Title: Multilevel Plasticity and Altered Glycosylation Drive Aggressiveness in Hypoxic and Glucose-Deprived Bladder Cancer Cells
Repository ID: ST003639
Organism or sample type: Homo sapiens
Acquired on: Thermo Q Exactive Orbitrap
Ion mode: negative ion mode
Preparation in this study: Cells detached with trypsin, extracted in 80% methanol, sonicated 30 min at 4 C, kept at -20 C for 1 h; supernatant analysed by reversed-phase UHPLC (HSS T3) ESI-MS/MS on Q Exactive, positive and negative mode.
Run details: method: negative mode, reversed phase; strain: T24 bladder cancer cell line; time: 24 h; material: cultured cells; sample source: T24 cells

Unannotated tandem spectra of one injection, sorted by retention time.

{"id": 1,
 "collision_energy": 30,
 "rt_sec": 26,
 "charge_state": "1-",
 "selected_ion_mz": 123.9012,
 "mass": [78.9971, 80.9921, 87.9242, 105.9348, 123.9014],
 "height": [126, 84, 999, 151, 117]}

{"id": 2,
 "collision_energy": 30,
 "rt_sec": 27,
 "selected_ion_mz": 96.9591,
 "mass": [78.9580, 79.9562, 96.9591],
 "height": [97, 58, 999]}

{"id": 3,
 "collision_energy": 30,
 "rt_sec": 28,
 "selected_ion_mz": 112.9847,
 "mass": [68.9946, 112.9848],
 "height": [999, 40]}

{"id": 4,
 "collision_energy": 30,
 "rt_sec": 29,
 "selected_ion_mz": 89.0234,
 "mass": [54.4093, 54.9622, 59.4656, 64.8509, 71.0125, 71.1624, 75.7182, 78.7036, 87.4287, 89.0233],
 "height": [25, 24, 33, 29, 41, 23, 24, 28, 30, 999]}

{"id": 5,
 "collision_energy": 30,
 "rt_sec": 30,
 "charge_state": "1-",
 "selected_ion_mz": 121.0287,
 "mass": [61.9872, 93.0334, 97.8755, 121.0287],
 "height": [26, 65, 25, 999]}

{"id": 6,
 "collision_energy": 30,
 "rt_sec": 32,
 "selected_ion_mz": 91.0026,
 "mass": [51.0326, 59.0951, 72.4222, 84.0477, 85.3183, 88.6068],
 "height": [728, 840, 846, 883, 920, 999]}

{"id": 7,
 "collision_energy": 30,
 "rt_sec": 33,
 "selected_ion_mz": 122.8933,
 "mass": [78.9970, 87.9241, 94.9919, 95.0128, 122.8932],
 "height": [782, 428, 338, 367, 999]}

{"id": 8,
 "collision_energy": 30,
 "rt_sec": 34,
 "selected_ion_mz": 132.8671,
 "mass": [53.1230, 53.1451, 59.0404, 66.9192, 77.4788, 79.2050, 132.8671],
 "height": [37, 38, 38, 40, 34, 43, 999]}

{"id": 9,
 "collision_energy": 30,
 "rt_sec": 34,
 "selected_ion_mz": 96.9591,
 "mass": [78.9579, 79.9562, 96.9591],
 "height": [95, 55, 999]}

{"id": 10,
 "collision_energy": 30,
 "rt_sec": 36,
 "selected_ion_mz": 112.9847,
 "mass": [68.9946, 112.9845],
 "height": [999, 34]}

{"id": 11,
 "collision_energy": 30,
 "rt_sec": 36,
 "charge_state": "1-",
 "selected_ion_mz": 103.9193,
 "mass": [64.0935, 73.8104, 87.9244, 88.5958, 92.6297, 103.9193],
 "height": [18, 22, 31, 20, 27, 999]}

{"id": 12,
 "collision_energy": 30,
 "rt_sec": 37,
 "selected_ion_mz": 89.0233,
 "mass": [53.0908, 62.3706, 63.4843, 71.0125, 71.1026, 74.4426, 82.7575, 89.0233],
 "height": [27, 20, 22, 50, 27, 24, 28, 999]}

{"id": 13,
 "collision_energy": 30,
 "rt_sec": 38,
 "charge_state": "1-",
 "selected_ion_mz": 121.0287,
 "mass": [53.1915, 58.9035, 106.5500, 121.0287],
 "height": [26, 23, 31, 999]}

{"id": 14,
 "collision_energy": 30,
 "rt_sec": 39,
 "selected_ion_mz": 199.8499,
 "mass": [61.9871, 103.9193, 124.8900, 125.8984, 155.8968, 199.8508],
 "height": [999, 125, 80, 114, 39, 21]}

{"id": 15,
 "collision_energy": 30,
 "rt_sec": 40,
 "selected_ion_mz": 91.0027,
 "mass": [50.0845, 63.7150, 73.8563],
 "height": [795, 998, 999]}

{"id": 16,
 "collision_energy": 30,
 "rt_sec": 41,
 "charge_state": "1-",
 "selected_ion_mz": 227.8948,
 "mass": [55.0348, 61.9870, 90.0632, 122.9697, 136.9485, 137.1622, 138.9641, 154.9595, 164.9447, 164.9969, 165.0087, 165.0547, 166.8667, 166.9592, 181.8972, 182.9545, 183.9557, 184.8762, 192.0057, 202.8874, 210.9497],
 "height": [46, 42, 47, 49, 81, 47, 611, 313, 64, 75, 69, 78, 57, 59, 449, 999, 101, 354, 58, 61, 334]}

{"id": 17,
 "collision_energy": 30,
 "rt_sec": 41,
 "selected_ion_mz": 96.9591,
 "mass": [78.9579, 79.9562, 96.9591],
 "height": [93, 50, 999]}

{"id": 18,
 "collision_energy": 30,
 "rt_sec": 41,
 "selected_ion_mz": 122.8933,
 "mass": [78.9971, 87.9241, 94.9922, 95.0128, 122.8938],
 "height": [999, 260, 308, 77, 385]}

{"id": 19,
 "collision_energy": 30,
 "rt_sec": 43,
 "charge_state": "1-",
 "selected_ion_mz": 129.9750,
 "mass": [61.9871],
 "height": [999]}

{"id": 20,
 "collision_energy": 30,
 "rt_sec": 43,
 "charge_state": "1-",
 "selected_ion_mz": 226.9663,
 "mass": [70.9976, 86.9928, 102.9879, 114.9878, 130.9829, 131.9843, 158.9781, 164.9482, 164.9971, 187.8566],
 "height": [48, 137, 118, 405, 999, 46, 702, 28, 23, 24]}

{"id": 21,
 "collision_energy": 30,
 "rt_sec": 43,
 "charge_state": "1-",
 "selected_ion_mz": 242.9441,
 "mass": [59.0200, 88.9439, 118.9651, 146.9605, 165.0025, 174.9557],
 "height": [22, 23, 183, 999, 41, 653]}

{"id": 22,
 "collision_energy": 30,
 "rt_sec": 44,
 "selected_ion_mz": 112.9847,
 "mass": [53.0575, 58.5217, 68.9945, 74.1682, 79.7674, 84.9897, 88.6867, 105.7424],
 "height": [161, 153, 999, 166, 166, 328, 163, 176]}

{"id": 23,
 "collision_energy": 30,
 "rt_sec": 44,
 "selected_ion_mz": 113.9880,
 "mass": [56.0749, 59.0126, 71.0490, 91.1217],
 "height": [190, 232, 999, 259]}

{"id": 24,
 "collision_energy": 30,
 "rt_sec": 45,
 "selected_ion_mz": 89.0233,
 "mass": [55.0752, 65.4964, 69.8267, 82.5215, 89.0234],
 "height": [35, 33, 31, 32, 999]}

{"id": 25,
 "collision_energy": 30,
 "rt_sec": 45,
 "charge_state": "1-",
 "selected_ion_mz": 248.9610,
 "mass": [112.9847],
 "height": [999]}

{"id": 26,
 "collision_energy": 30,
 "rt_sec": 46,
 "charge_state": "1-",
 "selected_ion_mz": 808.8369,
 "mass": [112.9848, 142.1581, 165.0079, 180.9735, 248.9597, 341.3345, 390.6945, 432.0071, 477.5793, 535.4781, 660.0243, 788.0534],
 "height": [999, 20, 26, 44, 44, 25, 21, 28, 23, 28, 44, 32]}

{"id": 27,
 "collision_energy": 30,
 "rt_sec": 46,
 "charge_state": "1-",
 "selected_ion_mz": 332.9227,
 "mass": [112.9847, 180.9731],
 "height": [999, 34]}

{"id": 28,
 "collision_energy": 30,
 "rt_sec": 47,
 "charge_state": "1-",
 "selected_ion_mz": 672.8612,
 "mass": [102.9559, 104.9526, 112.9847, 165.0098, 180.9733, 248.9616, 316.9482, 341.3543],
 "height": [34, 32, 999, 23, 31, 75, 24, 26]}

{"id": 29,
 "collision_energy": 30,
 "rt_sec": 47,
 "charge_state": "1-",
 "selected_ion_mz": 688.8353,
 "mass": [74.0169, 92.9270, 94.9238, 96.0638, 102.9555, 109.9054, 112.9847, 165.0799, 187.1356, 228.9234, 396.0562, 414.4134, 432.0166, 660.0405, 660.2813],
 "height": [125, 610, 211, 156, 282, 191, 999, 150, 178, 170, 177, 197, 250, 274, 219]}

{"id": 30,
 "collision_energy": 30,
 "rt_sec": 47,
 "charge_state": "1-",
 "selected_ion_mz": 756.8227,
 "mass": [92.9270, 94.9240, 102.9556, 112.9844, 165.0069, 222.1372, 477.9888, 526.6688, 597.3615, 734.4377],
 "height": [999, 391, 376, 179, 205, 181, 254, 191, 202, 204]}
